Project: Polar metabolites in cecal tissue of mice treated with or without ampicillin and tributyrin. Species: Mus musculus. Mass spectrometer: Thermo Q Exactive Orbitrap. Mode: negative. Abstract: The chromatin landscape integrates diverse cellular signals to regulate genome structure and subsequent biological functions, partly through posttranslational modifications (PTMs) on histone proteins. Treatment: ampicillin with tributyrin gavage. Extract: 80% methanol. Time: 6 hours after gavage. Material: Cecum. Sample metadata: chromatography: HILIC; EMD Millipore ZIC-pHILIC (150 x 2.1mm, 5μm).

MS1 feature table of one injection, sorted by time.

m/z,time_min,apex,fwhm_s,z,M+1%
171.066,12.10,7.6e4,25,-,-
546.254,12.11,7.8e4,13,1,27
59.014,12.13,1.9e5,10,-,-
338.114,12.13,1.3e5,25,-,-
122.976,12.13,1.1e5,44,-,-
264.028,12.13,1.0e5,17,-,-
221.974,12.13,5.6e4,25,-,-
171.041,12.13,5.0e4,21,-,-
563.141,12.14,3.3e5,15,1,29
362.146,12.16,2.9e5,14,1,21
248.054,12.16,2.0e5,19,1,13
190.094,12.16,1.6e5,17,-,-
217.048,12.16,1.5e5,19,-,-
256.094,12.16,1.5e5,14,1,13
207.068,12.16,5.3e4,27,-,-
125.900,12.16,5.0e4,15,-,-
137.987,12.16,4.8e4,17,-,-
403.146,12.16,4.2e4,15,-,-
383.123,12.16,4.1e4,12,-,-
565.121,12.17,2.0e5,21,1,27
106.041,12.20,3.2e5,8,-,-
107.036,12.20,8.3e4,6,-,-
242.080,12.20,4.0e4,14,-,-
587.235,12.20,6.6e4,14,1,30
170.997,12.23,1.6e5,15,-,-
244.067,12.23,9.8e4,27,-,-
340.114,12.23,6.7e4,25,1,23
253.093,12.23,6.1e4,19,-,-
295.103,12.23,3.9e4,14,-,-
443.158,12.24,6.3e4,17,1,18
299.098,12.26,8.0e4,19,-,-
310.089,12.26,6.6e4,19,-,-
89.941,12.26,6.4e4,110,-,-
182.057,12.29,4.1e4,12,-,-
158.046,12.33,3.2e5,16,1,7
59.014,12.33,1.4e5,14,-,-
331.125,12.33,1.4e5,25,-,-
215.067,12.33,1.2e5,14,-,-
93.046,12.33,1.1e5,16,-,-
160.976,12.33,6.2e4,43,-,-
105.019,12.33,5.7e4,70,-,-
305.070,12.36,2.5e5,19,1,14
287.088,12.36,1.0e5,165,1,16
114.936,12.36,8.8e4,37,-,-
193.035,12.36,7.2e4,46,-,-
112.017,12.36,7.1e4,155,-,-
217.033,12.36,5.0e4,41,-,-
123.902,12.39,1.2e5,145,-,-
341.073,12.39,8.4e4,23,-,-
233.078,12.39,7.5e4,14,-,-
226.966,12.39,7.2e4,33,-,-
242.944,12.39,5.5e4,35,-,-
110.025,12.39,5.0e4,171,-,-
417.572,12.39,3.9e4,14,-,-
241.108,12.42,4.7e4,16,-,-
125.900,12.42,4.5e4,10,-,-
836.151,12.46,1.7e5,16,1,32
173.093,12.49,1.6e5,16,-,-
193.072,12.52,3.4e5,16,1,9
182.046,12.52,2.0e5,16,1,8
254.015,12.55,1.1e5,33,-,-
173.057,12.55,1.1e5,14,-,-
72.999,12.55,1.0e5,23,-,-
192.088,12.55,5.1e4,16,-,-
148.044,12.55,4.2e4,86,-,-
224.078,12.55,4.0e4,37,-,-
172.098,12.59,1.3e5,263,-,-
217.108,12.65,6.8e4,14,-,-
81.046,12.65,6.4e4,14,-,-
125.900,12.65,4.3e4,8,-,-
239.077,12.68,1.5e5,25,-,-
197.013,12.68,8.7e4,18,-,-
302.073,12.68,5.4e4,20,-,-
249.007,12.68,5.4e4,18,-,-
267.072,12.72,4.5e4,18,-,-
163.061,12.75,1.7e5,16,1,9
145.014,12.75,1.1e5,54,-,-
368.095,12.75,4.9e4,20,-,-
125.900,12.75,4.5e4,8,-,-
638.162,12.75,5.0e4,12,1,21
206.082,12.78,1.9e5,27,1,12
187.036,12.78,1.8e5,14,1,9
447.115,12.79,1.3e5,12,1,20
442.127,12.82,8.2e4,12,1,17
514.262,12.82,4.3e4,12,1,25
59.014,12.85,3.1e5,34,-,-
420.145,12.85,1.9e5,26,-,-
152.002,12.85,1.0e5,13,-,-
117.056,12.85,5.3e4,146,-,-
563.141,12.85,1.1e5,21,1,30
132.030,12.88,3.2e5,15,-,-
274.177,12.88,9.1e4,15,-,-
205.083,12.88,9.0e4,17,-,-
155.002,12.88,4.0e4,8,-,-
677.248,12.88,5.7e4,15,1,36
78.959,12.91,6.0e4,11,-,-
222.041,12.91,4.9e4,13,-,-
370.088,12.91,4.5e4,13,-,-
293.069,12.91,4.2e4,19,-,-
535.110,12.91,1.6e5,23,1,27
472.150,12.91,7.9e4,19,1,25
627.193,12.91,7.5e4,11,1,16
565.121,12.91,6.2e4,17,1,34
643.166,12.91,4.5e4,11,1,20
191.056,12.94,1.9e5,15,1,13
219.051,12.94,1.8e5,17,-,-
239.092,12.94,5.9e4,15,-,-
383.114,12.94,3.9e4,17,-,-
177.040,12.97,2.6e5,22,1,6
143.035,12.97,1.5e5,28,-,-
162.041,12.97,4.4e4,26,-,-
816.308,12.98,2.2e5,11,1,30
832.303,12.98,5.7e4,11,1,31
712.257,12.98,4.1e4,13,1,27
78.959,13.00,1.2e5,13,-,-
318.096,13.00,8.9e4,17,-,-
175.072,13.00,6.2e4,15,-,-
88.988,13.00,4.7e4,13,-,-
171.006,13.03,3.0e5,17,-,-
107.036,13.03,2.6e5,6,-,-
110.036,13.03,1.3e5,19,-,-
145.062,13.03,1.2e5,18,-,-
145.052,13.03,1.0e5,19,-,-
132.057,13.03,8.7e4,7,-,-
344.102,13.03,8.4e4,13,-,-
92.026,13.03,8.0e4,9,-,-
90.010,13.03,6.2e4,19,-,-
256.096,13.03,5.1e4,15,-,-
65.998,13.03,5.0e4,9,-,-
211.083,13.03,4.1e4,42,-,-
159.066,13.03,4.0e4,69,-,-
353.090,13.03,3.9e4,19,-,-
644.269,13.04,3.5e5,15,1,23
690.274,13.04,4.8e4,13,1,26
226.049,13.06,7.9e4,18,-,-
230.020,13.06,7.5e4,15,-,-
155.002,13.06,6.0e4,15,-,-
197.022,13.06,5.0e4,17,-,-
245.043,13.06,4.5e4,13,-,-
310.125,13.09,1.2e5,21,-,-
189.041,13.09,5.2e4,17,-,-
131.046,13.09,4.7e4,13,-,-
328.097,13.09,4.4e4,13,-,-
421.148,13.09,4.3e4,13,-,-
123.057,13.09,4.0e4,96,-,-
784.151,13.10,3.2e5,15,1,36
775.338,13.10,2.1e5,13,1,27
118.051,13.12,1.3e5,15,-,-
212.023,13.12,6.8e4,15,-,-
132.067,13.12,6.5e4,24,-,-
88.067,13.12,5.0e4,17,-,-
518.235,13.13,6.9e4,13,1,20
797.320,13.13,4.4e4,17,1,34
131.059,13.15,1.1e5,17,-,-
61.996,13.15,8.1e4,52,-,-
68.014,13.15,5.7e4,42,-,-
190.072,13.15,5.1e4,34,-,-
649.305,13.16,1.6e5,15,1,25
780.375,13.16,6.1e4,13,1,28
125.018,13.19,2.0e5,17,-,-
89.038,13.19,9.3e4,17,-,-
98.007,13.19,4.7e4,21,-,-
200.024,13.19,4.0e4,15,-,-
540.217,13.19,6.0e4,17,1,16
87.045,13.22,2.5e5,9,-,-
367.105,13.22,2.2e5,17,1,18
139.985,13.22,1.7e5,11,-,-
228.081,13.22,9.6e4,15,-,-
261.132,13.22,8.9e4,17,-,-
160.062,13.22,6.6e4,19,-,-
366.109,13.22,5.7e4,19,-,-
311.098,13.22,4.9e4,19,-,-
654.341,13.22,8.2e4,11,1,29
785.411,13.22,5.3e4,11,1,35
440.178,13.22,4.9e4,15,1,22
523.271,13.22,4.7e4,11,1,20
283.114,13.25,2.2e5,17,-,-
323.079,13.25,1.4e5,11,-,-
348.087,13.25,1.2e5,15,-,-
92.026,13.25,6.3e4,9,-,-
252.066,13.25,5.7e4,15,-,-
326.091,13.25,4.3e4,19,-,-
283.030,13.25,3.9e4,19,-,-
586.096,13.25,1.1e5,15,1,19
236.078,13.28,3.7e5,15,1,9
113.024,13.28,2.8e5,19,-,-
200.056,13.28,1.8e5,17,-,-
299.088,13.28,6.7e4,17,-,-
215.093,13.28,3.9e4,32,-,-
452.140,13.29,4.5e4,11,1,13
131.035,13.31,2.9e5,32,-,-
117.019,13.31,2.4e5,25,-,-
198.050,13.31,1.6e5,25,-,-
159.041,13.31,5.3e4,15,-,-
569.116,13.32,5.8e4,15,1,25
472.179,13.32,4.3e4,15,1,23
87.045,13.34,2.9e5,17,-,-
189.088,13.34,7.3e4,15,-,-
298.114,13.38,2.7e5,11,1,13
206.031,13.38,2.2e5,28,-,-
205.035,13.38,2.0e5,13,1,10
175.072,13.38,1.9e5,13,-,-
143.035,13.38,1.7e5,28,-,-
137.987,13.38,9.5e4,17,-,-
271.102,13.38,9.5e4,10,-,-
167.013,13.38,9.3e4,15,-,-
94.981,13.38,8.5e4,21,-,-
200.068,13.38,7.7e4,11,-,-
313.057,13.38,7.2e4,17,-,-
300.039,13.38,6.0e4,30,-,-
283.068,13.38,5.5e4,13,-,-
309.094,13.38,4.7e4,10,-,-
127.999,13.38,4.6e4,27,-,-
216.088,13.38,4.5e4,29,-,-
211.039,13.38,4.3e4,13,-,-
243.062,13.38,4.3e4,15,-,-
287.052,13.41,3.7e5,11,1,10
142.999,13.41,3.6e5,17,1,5
310.078,13.41,2.9e5,11,1,13
213.976,13.41,2.2e5,11,2,17
292.067,13.41,2.0e5,11,1,16
245.114,13.41,1.6e5,11,-,-
88.004,13.41,1.6e5,32,-,-
254.015,13.41,1.5e5,13,-,-
112.988,13.41,1.4e5,15,-,-
174.013,13.41,6.9e4,17,-,-
215.033,13.41,6.7e4,11,-,-
144.030,13.41,5.9e4,19,-,-
294.993,13.41,5.1e4,21,-,-
236.005,13.41,4.7e4,17,-,-
175.025,13.41,4.7e4,27,-,-
293.176,13.41,4.4e4,100,-,-
238.128,13.41,4.3e4,30,-,-
486.195,13.41,1.3e5,11,1,20
665.173,13.41,7.9e4,34,1,28
460.168,13.41,6.3e4,11,1,17
59.014,13.44,2.9e5,13,-,-
186.038,13.44,1.8e5,13,-,-
133.014,13.44,1.1e5,21,-,-
140.072,13.44,8.2e4,25,-,-
259.091,13.44,7.2e4,13,-,-
84.991,13.44,6.6e4,23,-,-
152.996,13.44,6.3e4,15,-,-
94.030,13.44,6.2e4,27,-,-
119.048,13.44,5.0e4,15,-,-
166.023,13.44,4.5e4,19,-,-
591.253,13.45,8.7e4,13,1,29
484.143,13.45,8.4e4,10,-,-
221.067,13.47,1.5e5,27,-,-
257.043,13.47,1.3e5,13,-,-
184.062,13.47,7.5e4,30,-,-
166.062,13.47,4.7e4,13,-,-
384.086,13.47,4.0e4,11,-,-
418.120,13.47,3.9e4,10,-,-
563.141,13.48,1.5e5,19,1,28
181.029,13.50,1.1e5,21,-,-
125.900,13.50,5.4e4,17,-,-
132.057,13.50,4.7e4,13,-,-
533.173,13.51,1.3e5,11,1,22
547.153,13.51,6.9e4,19,1,25
519.157,13.51,5.9e4,11,1,18
505.178,13.51,4.2e4,11,1,17
383.083,13.54,2.6e5,13,-,-
165.078,13.54,1.7e5,616,-,-
123.902,13.54,1.3e5,27,-,-
178.072,13.54,4.7e4,19,-,-
510.195,13.54,3.2e5,11,1,21
491.162,13.54,2.9e5,12,1,18
469.118,13.54,4.0e4,11,-,-
272.944,13.57,1.5e5,21,-,-
383.120,13.57,1.3e5,12,-,-
270.946,13.57,1.3e5,21,-,-
355.125,13.57,1.3e5,15,1,19
327.057,13.57,7.4e4,15,-,-
222.050,13.57,5.0e4,10,-,-
262.074,13.57,5.0e4,8,-,-
270.982,13.57,4.7e4,13,-,-
203.093,13.57,4.5e4,17,-,-
535.189,13.57,2.1e5,17,1,24
555.174,13.57,1.4e5,13,1,22
335.079,13.60,1.5e5,12,-,-
142.917,13.60,1.1e5,15,-,-
140.919,13.60,9.8e4,15,-,-
371.119,13.60,9.7e4,15,-,-
327.094,13.60,7.7e4,13,-,-
272.980,13.60,6.3e4,13,-,-
601.176,13.61,1.6e5,13,1,22
132.868,13.63,4.0e5,31,-,-
112.023,13.63,2.8e5,57,-,-
134.865,13.63,1.9e5,32,-,-
108.013,13.63,1.4e5,8,-,-
136.863,13.63,9.9e4,31,-,-
499.148,13.64,1.8e5,15,1,18
542.178,13.64,4.1e4,31,-,-
498.152,13.64,3.9e4,13,-,-
279.053,13.66,2.2e5,13,-,-
211.001,13.66,1.1e5,15,-,-
278.056,13.66,5.0e4,12,-,-
154.018,13.66,4.6e4,13,-,-
104.954,13.66,4.4e4,21,-,-
808.120,13.67,1.0e5,15,1,29
323.079,13.70,2.9e5,15,1,15
172.062,13.70,2.4e5,15,-,-
163.073,13.70,2.0e5,27,-,-
73.000,13.70,1.0e5,8,-,-
102.957,13.70,7.9e4,23,-,-
371.083,13.70,6.2e4,25,-,-
322.083,13.70,5.9e4,12,-,-
309.063,13.70,5.6e4,17,-,-
587.160,13.70,8.2e4,13,1,22
134.895,13.73,3.9e5,30,-,-
214.783,13.73,2.2e5,13,-,-
216.781,13.73,1.7e5,11,-,-
173.082,13.73,1.2e5,15,-,-
364.049,13.73,1.1e5,11,-,-
212.786,13.73,1.1e5,13,-,-
218.778,13.73,1.0e5,11,-,-
260.980,13.73,8.3e4,13,-,-
359.085,13.73,7.3e4,13,-,-
212.021,13.73,6.2e4,15,-,-
347.103,13.73,5.0e4,13,-,-
239.004,13.73,4.5e4,23,-,-
246.947,13.73,4.3e4,8,-,-
366.046,13.73,4.2e4,11,-,-
368.045,13.73,4.1e4,10,-,-
303.058,13.76,5.2e4,10,-,-
333.069,13.76,4.9e4,13,-,-
112.040,13.76,4.7e4,230,-,-
176.826,13.79,3.8e5,13,-,-
92.928,13.79,3.5e5,13,-,-
335.050,13.79,2.4e5,11,-,-
94.925,13.79,2.2e5,13,-,-
347.085,13.79,1.9e5,11,-,-
136.892,13.79,1.3e5,29,-,-
108.902,13.79,1.1e5,11,-,-
174.041,13.79,8.5e4,19,-,-
258.982,13.79,8.3e4,13,-,-
110.899,13.79,8.0e4,11,-,-
178.823,13.79,5.7e4,11,-,-
353.090,13.79,5.2e4,25,-,-
192.051,13.79,5.0e4,21,-,-
377.059,13.79,4.2e4,11,-,-
248.945,13.79,4.1e4,10,-,-
521.173,13.80,2.0e5,13,1,19
521.122,13.80,1.3e5,15,1,21
533.137,13.80,8.7e4,13,1,21
509.138,13.80,8.4e4,11,1,19
496.179,13.80,3.9e4,11,1,19
367.105,13.82,1.8e5,13,-,-
208.935,13.82,1.7e5,11,-,-
72.993,13.82,1.6e5,124,-,-
83.014,13.82,1.6e5,21,-,-
387.115,13.82,1.1e5,17,-,-
263.044,13.82,1.1e5,17,-,-
359.048,13.82,1.0e5,13,1,17
168.018,13.82,9.8e4,13,-,-
359.120,13.82,8.8e4,13,-,-
175.828,13.82,8.8e4,15,-,-
264.055,13.82,8.1e4,13,-,-
282.033,13.82,7.1e4,11,-,-
210.932,13.82,6.8e4,10,-,-
349.090,13.82,6.3e4,15,-,-
246.057,13.82,6.1e4,21,-,-
202.072,13.82,5.7e4,21,-,-
379.069,13.82,5.7e4,15,-,-
163.840,13.82,5.1e4,13,-,-
237.062,13.82,4.9e4,10,-,-
96.922,13.82,4.9e4,11,-,-
100.012,13.82,4.7e4,19,-,-
165.837,13.82,4.7e4,13,-,-
97.030,13.82,4.6e4,19,-,-
205.052,13.85,3.3e5,11,-,-
320.092,13.85,2.9e5,13,1,16
121.030,13.85,2.4e5,15,-,-
82.972,13.85,2.4e5,21,-,-
158.082,13.85,1.9e5,15,-,-
181.966,13.85,1.5e5,11,-,-
189.004,13.85,1.5e5,19,-,-
73.029,13.85,1.2e5,31,-,-
280.104,13.85,1.1e5,15,-,-
275.054,13.85,9.2e4,15,-,-
341.109,13.85,8.3e4,19,-,-
326.099,13.85,7.8e4,10,-,-
145.052,13.85,6.2e4,11,-,-
269.014,13.85,5.2e4,13,-,-
267.010,13.85,4.8e4,21,-,-
219.051,13.85,4.6e4,15,-,-
188.068,13.85,4.4e4,8,-,-
344.146,13.85,4.3e4,15,-,-
88.012,13.85,4.0e4,25,-,-
245.007,13.85,3.9e4,15,-,-
610.161,13.86,6.3e4,13,1,26
527.051,13.86,6.0e4,17,1,23
471.080,13.86,5.2e4,11,1,18
292.036,13.89,4.0e5,11,-,-
57.034,13.89,3.4e5,19,-,-
209.030,13.89,2.5e5,19,-,-
78.959,13.89,2.5e5,17,-,-
112.988,13.89,2.3e5,21,-,-
271.004,13.89,2.2e5,10,-,-
